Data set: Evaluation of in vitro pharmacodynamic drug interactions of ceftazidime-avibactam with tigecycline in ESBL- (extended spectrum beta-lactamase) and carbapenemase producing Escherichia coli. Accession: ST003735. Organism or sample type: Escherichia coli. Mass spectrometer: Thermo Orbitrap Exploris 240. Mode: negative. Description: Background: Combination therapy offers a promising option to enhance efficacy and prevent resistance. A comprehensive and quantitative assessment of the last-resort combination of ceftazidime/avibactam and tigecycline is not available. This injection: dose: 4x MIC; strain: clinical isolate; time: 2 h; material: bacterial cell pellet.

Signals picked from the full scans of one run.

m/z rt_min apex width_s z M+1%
90.010 18.85 1.8e5 5 - -
134.073 18.85 1.5e5 2 - -
104.026 18.85 1.4e5 3 - -
146.073 18.85 1.4e5 2 - -
144.057 18.85 1.4e5 3 - -
108.020 18.85 1.3e5 2 - -
149.047 18.85 9.9e4 3 - -
81.046 18.85 9.9e4 3 - -
106.039 18.85 8.8e4 2 - -
61.018 18.86 2.0e6 9 - -
61.018 18.93 2.0e6 7 - -
136.863 18.95 1.9e5 7 - -
167.837 18.99 2.3e6 6 - -
221.875 18.99 8.9e4 49 - -
173.083 19.02 1.5e5 5 - -
136.863 19.04 1.8e5 3 - -
61.018 19.06 2.1e6 4 - -
171.068 19.06 7.9e5 10 - -
213.090 19.06 3.1e5 6 - -
225.090 19.06 2.8e5 6 1 15
210.079 19.06 2.4e5 6 - -
183.068 19.06 2.3e5 5 - -
212.094 19.06 2.1e5 6 - -
184.063 19.06 2.1e5 6 - -
187.063 19.06 1.7e5 14 - -
196.063 19.06 1.6e5 6 - -
202.074 19.06 1.5e5 14 - -
156.057 19.06 1.5e5 4 - -
237.090 19.06 1.5e5 5 - -
216.089 19.06 1.5e5 14 - -
169.052 19.06 1.3e5 6 - -
188.094 19.06 1.3e5 12 - -
228.089 19.06 1.1e5 8 - -
239.105 19.06 1.1e5 13 - -
224.094 19.06 1.0e5 5 - -
197.083 19.06 9.5e4 7 - -
251.105 19.06 9.3e4 7 - -
223.074 19.06 9.1e4 3 - -
243.100 19.06 9.1e4 10 - -
182.047 19.06 8.7e4 4 - -
136.863 19.07 2.0e5 3 - -
167.837 19.10 2.2e6 8 - -
116.929 19.12 8.7e5 4 - -
83.025 19.16 2.3e6 4 - -
73.030 19.16 7.1e5 24 - -
85.030 19.16 2.1e5 41 - -
163.908 19.20 1.4e5 8 - -
194.949 19.20 1.0e5 5 - -
109.041 19.21 1.9e6 5 1 5
107.036 19.21 1.5e6 2 - -
145.052 19.21 1.4e6 2 1 7
132.057 19.21 1.1e6 4 - -
68.014 19.21 9.3e5 7 - -
130.041 19.21 7.9e5 2 - -
120.057 19.21 7.2e5 4 1 7
131.036 19.21 7.0e5 2 1 6
133.052 19.21 6.5e5 4 1 6
118.041 19.21 6.0e5 7 - -
159.068 19.21 6.0e5 7 1 10
105.046 19.21 5.0e5 2 - -
148.052 19.21 4.9e5 4 - -
66.010 19.21 4.7e5 2 - -
136.052 19.21 4.5e5 2 - -
65.999 19.21 4.5e5 3 - -
123.057 19.21 4.2e5 6 - -
150.067 19.21 4.1e5 2 - -
110.036 19.21 4.0e5 4 - -
90.010 19.21 4.0e5 3 - -
147.068 19.21 3.9e5 4 - -
122.036 19.21 3.6e5 4 - -
116.026 19.21 3.2e5 2 - -
144.057 19.21 3.1e5 2 - -
138.067 19.21 3.0e5 5 - -
104.026 19.21 2.9e5 2 - -
172.063 19.21 2.9e5 7 - -
107.025 19.21 2.6e5 7 - -
96.057 19.21 2.5e5 4 - -
161.083 19.21 2.3e5 4 - -
108.057 19.21 2.3e5 4 - -
162.067 19.21 2.2e5 5 - -
108.020 19.21 2.1e5 4 - -
146.073 19.21 1.8e5 4 - -
121.041 19.21 1.5e5 3 - -
93.010 19.21 1.5e5 3 - -
158.047 19.21 1.3e5 3 - -
160.063 19.21 1.1e5 8 - -
117.021 19.21 1.1e5 2 - -
134.060 19.21 1.1e5 3 - -
92.034 19.21 1.0e5 2 - -
146.036 19.21 1.0e5 2 - -
135.068 19.21 9.4e4 7 - -
119.036 19.21 9.0e4 3 - -
155.037 19.21 8.7e4 5 - -
89.015 19.21 8.6e4 5 - -
174.068 19.21 8.5e4 4 - -
61.018 19.23 2.2e6 5 - -
167.837 19.23 2.1e6 4 - -
73.030 19.25 6.9e5 6 - -
90.010 19.25 3.4e5 3 - -
61.018 19.29 2.0e6 4 - -
145.052 19.29 7.8e5 2 - -
65.015 19.30 1.6e6 3 - -
136.863 19.31 1.9e5 13 - -
167.837 19.32 2.2e6 9 - -
118.041 19.34 4.9e5 4 - -
61.018 19.35 2.0e6 4 - -
90.010 19.37 2.8e5 5 - -
91.030 19.38 1.9e6 4 - -
107.036 19.38 1.8e6 4 1 5
145.052 19.38 1.7e6 2 1 6
132.057 19.38 1.5e6 2 1 6
124.052 19.38 1.1e6 5 - -
171.068 19.38 1.0e6 7 - -
130.041 19.38 9.8e5 4 1 8
92.026 19.38 9.6e5 5 - -
120.057 19.38 9.4e5 2 - -
157.052 19.38 9.1e5 5 1 9
159.068 19.38 8.3e5 5 1 9
186.079 19.38 7.9e5 7 1 10
131.037 19.38 7.4e5 4 - -
82.030 19.38 6.5e5 4 - -
105.046 19.38 6.0e5 4 - -
148.052 19.38 5.6e5 4 1 9
123.057 19.38 5.4e5 4 - -
67.030 19.38 5.3e5 5 - -
147.068 19.38 5.0e5 4 - -
65.999 19.38 4.8e5 5 - -
97.041 19.38 4.7e5 5 - -
198.079 19.38 4.5e5 4 - -
136.052 19.38 4.5e5 4 - -
150.068 19.38 4.4e5 2 - -
121.052 19.38 4.3e5 4 - -
173.083 19.38 4.2e5 7 1 10
66.010 19.38 4.1e5 5 - -
138.067 19.38 4.0e5 4 - -
110.036 19.38 3.9e5 5 - -
144.057 19.38 3.8e5 4 - -
134.073 19.38 3.7e5 2 - -
116.026 19.38 3.6e5 4 - -
122.036 19.38 3.6e5 6 - -
213.090 19.38 3.4e5 5 1 10
177.078 19.38 3.3e5 4 - -
96.057 19.38 3.3e5 2 - -
225.090 19.38 3.2e5 5 - -
107.025 19.38 3.1e5 5 - -
108.057 19.38 3.0e5 4 - -
161.084 19.38 3.0e5 5 - -
184.063 19.38 2.7e5 4 - -
146.073 19.38 2.7e5 4 - -
210.079 19.38 2.6e5 5 - -
185.084 19.38 2.4e5 5 - -
202.074 19.38 2.4e5 5 - -
104.026 19.38 2.4e5 5 - -
108.020 19.38 2.4e5 5 - -
200.094 19.38 2.3e5 6 - -
81.046 19.38 2.2e5 5 - -
183.068 19.38 2.0e5 6 - -
216.089 19.38 2.0e5 5 - -
161.047 19.38 1.8e5 4 - -
169.052 19.38 1.8e5 3 - -
188.094 19.38 1.7e5 6 - -
196.063 19.38 1.7e5 5 - -
121.041 19.38 1.7e5 7 - -
156.057 19.38 1.6e5 6 - -
158.047 19.38 1.6e5 4 - -
158.073 19.38 1.5e5 4 - -
174.079 19.38 1.5e5 4 - -
84.029 19.38 1.5e5 2 - -
164.083 19.38 1.5e5 4 - -
204.089 19.38 1.4e5 5 - -
117.021 19.38 1.4e5 5 - -
142.041 19.38 1.3e5 4 - -
239.105 19.38 1.3e5 6 - -
93.010 19.38 1.3e5 5 - -
174.067 19.38 1.3e5 4 - -
223.074 19.38 1.2e5 4 - -
160.063 19.38 1.2e5 4 - -
125.036 19.38 1.2e5 2 - -
201.078 19.38 1.2e5 6 - -
146.036 19.38 1.2e5 5 - -
203.094 19.38 1.2e5 4 - -
227.105 19.38 1.2e5 6 - -
211.074 19.38 1.2e5 7 - -
228.089 19.38 1.2e5 5 - -
266.116 19.38 1.1e5 4 - -
89.015 19.38 1.1e5 3 - -
155.037 19.38 1.1e5 5 - -
143.037 19.38 1.1e5 5 - -
214.074 19.38 1.1e5 6 - -
135.057 19.38 1.1e5 4 - -
252.100 19.38 1.1e5 6 - -
133.041 19.38 1.0e5 4 - -
224.094 19.38 1.0e5 4 - -
264.101 19.38 1.0e5 4 - -
137.036 19.38 1.0e5 5 - -
162.079 19.38 9.8e4 6 - -
230.105 19.38 9.5e4 6 - -
199.074 19.38 9.4e4 6 - -
251.105 19.38 9.2e4 5 - -
115.051 19.38 9.1e4 6 - -
